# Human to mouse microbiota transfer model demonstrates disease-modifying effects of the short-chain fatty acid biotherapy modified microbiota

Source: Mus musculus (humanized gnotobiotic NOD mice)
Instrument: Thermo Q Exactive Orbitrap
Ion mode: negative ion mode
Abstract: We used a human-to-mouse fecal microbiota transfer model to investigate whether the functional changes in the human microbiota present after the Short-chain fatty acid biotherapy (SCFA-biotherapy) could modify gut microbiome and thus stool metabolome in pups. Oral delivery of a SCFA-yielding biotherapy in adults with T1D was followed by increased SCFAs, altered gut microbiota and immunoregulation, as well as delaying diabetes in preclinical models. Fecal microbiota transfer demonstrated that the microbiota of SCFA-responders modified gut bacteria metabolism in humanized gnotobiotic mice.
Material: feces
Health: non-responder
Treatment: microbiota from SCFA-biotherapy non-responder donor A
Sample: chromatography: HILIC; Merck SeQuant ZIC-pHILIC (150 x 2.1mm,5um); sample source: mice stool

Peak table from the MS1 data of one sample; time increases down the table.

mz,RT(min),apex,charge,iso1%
465.2358,8.00,3.2e5,-,-
358.1982,8.00,3.0e5,-,-
229.0908,8.00,2.6e5,-,-
85.0295,8.00,2.5e5,-,-
301.0563,8.02,1.5e6,-,-
144.0454,8.02,8.0e5,-,-
221.0127,8.02,6.2e5,-,-
266.0895,8.02,3.4e5,-,-
273.1343,8.02,2.6e5,-,-
150.0560,8.02,2.5e5,-,-
238.0353,8.03,9.5e5,-,-
327.0712,8.03,3.0e5,-,-
188.0023,8.03,2.7e5,-,-
628.3083,8.03,2.5e5,-,-
237.0407,8.05,1.4e6,-,-
610.2360,8.05,9.5e5,-,-
193.0175,8.05,5.1e5,-,-
229.0355,8.05,4.9e5,-,-
333.0286,8.05,4.4e5,-,-
291.1349,8.05,3.9e5,-,-
231.0772,8.05,3.6e5,-,-
246.1116,8.05,2.7e5,-,-
377.1351,8.05,2.4e5,-,-
493.2302,8.05,2.3e5,-,-
189.0457,8.06,1.6e6,2,20
212.0328,8.06,1.1e6,-,-
157.0695,8.06,5.3e5,-,-
320.1138,8.06,3.8e5,-,-
311.1048,8.06,3.8e5,-,-
210.0436,8.06,3.4e5,-,-
403.1230,8.06,3.1e5,-,-
267.0987,8.06,2.8e5,-,-
117.0193,8.06,2.6e5,-,-
127.8972,8.06,2.5e5,-,-
637.3083,8.06,2.4e5,-,-
379.0967,8.08,1.5e6,-,-
332.1220,8.08,1.3e6,-,-
152.9863,8.08,7.8e5,-,-
199.0723,8.08,5.8e5,-,-
154.9809,8.08,3.5e5,-,-
273.0801,8.08,3.2e5,-,-
161.0819,8.08,3.0e5,-,-
177.0404,8.08,2.8e5,-,-
332.0444,8.08,2.8e5,-,-
317.0859,8.08,2.5e5,-,-
318.1672,8.09,4.9e5,-,-
615.3915,8.09,4.6e5,-,-
342.1189,8.09,4.2e5,-,-
337.1403,8.09,4.1e5,-,-
393.1299,8.09,2.5e5,-,-
276.0874,8.09,2.3e5,-,-
361.1393,8.09,2.3e5,-,-
599.1505,8.09,2.3e5,-,-
206.0128,8.11,1.8e6,-,-
185.0568,8.11,1.7e6,-,-
380.0984,8.11,7.3e5,-,-
611.2384,8.11,3.1e5,-,-
293.1506,8.11,3.0e5,-,-
315.0714,8.11,2.8e5,-,-
133.9918,8.11,2.8e5,-,-
353.1356,8.11,2.5e5,-,-
118.9807,8.11,2.5e5,-,-
203.0833,8.11,2.1e5,-,-
293.1146,8.11,2.1e5,-,-
184.1091,8.13,1.8e6,-,-
305.1158,8.13,1.8e6,2,48
349.1397,8.13,5.2e5,-,-
595.1291,8.13,4.9e5,-,-
190.0805,8.13,4.6e5,-,-
245.0125,8.13,4.4e5,-,-
174.0667,8.13,3.9e5,-,-
111.0199,8.13,3.5e5,-,-
257.1146,8.13,3.0e5,-,-
234.0437,8.13,2.3e5,-,-
675.3892,8.14,1.3e6,1,38
230.0762,8.14,1.0e6,-,-
258.0624,8.14,6.4e5,-,-
194.0461,8.14,4.1e5,-,-
205.0353,8.14,3.3e5,-,-
318.1503,8.14,3.1e5,-,-
364.1042,8.14,3.0e5,-,-
351.1823,8.14,2.8e5,-,-
219.0512,8.14,2.6e5,-,-
351.1561,8.14,2.4e5,-,-
357.0817,8.14,2.1e5,-,-
433.1613,8.14,2.1e5,-,-
210.0884,8.16,1.6e6,-,-
175.0248,8.16,1.0e6,-,-
237.0992,8.16,1.0e6,-,-
227.0673,8.16,9.2e5,-,-
139.0036,8.16,8.8e5,-,-
397.1617,8.16,3.1e5,-,-
310.1295,8.16,2.6e5,-,-
197.0650,8.16,2.5e5,-,-
375.1559,8.17,4.8e5,-,-
476.2241,8.17,2.8e5,-,-
350.1245,8.17,2.8e5,-,-
210.0160,8.17,2.8e5,-,-
204.5602,8.17,2.4e5,-,-
274.1293,8.17,2.2e5,-,-
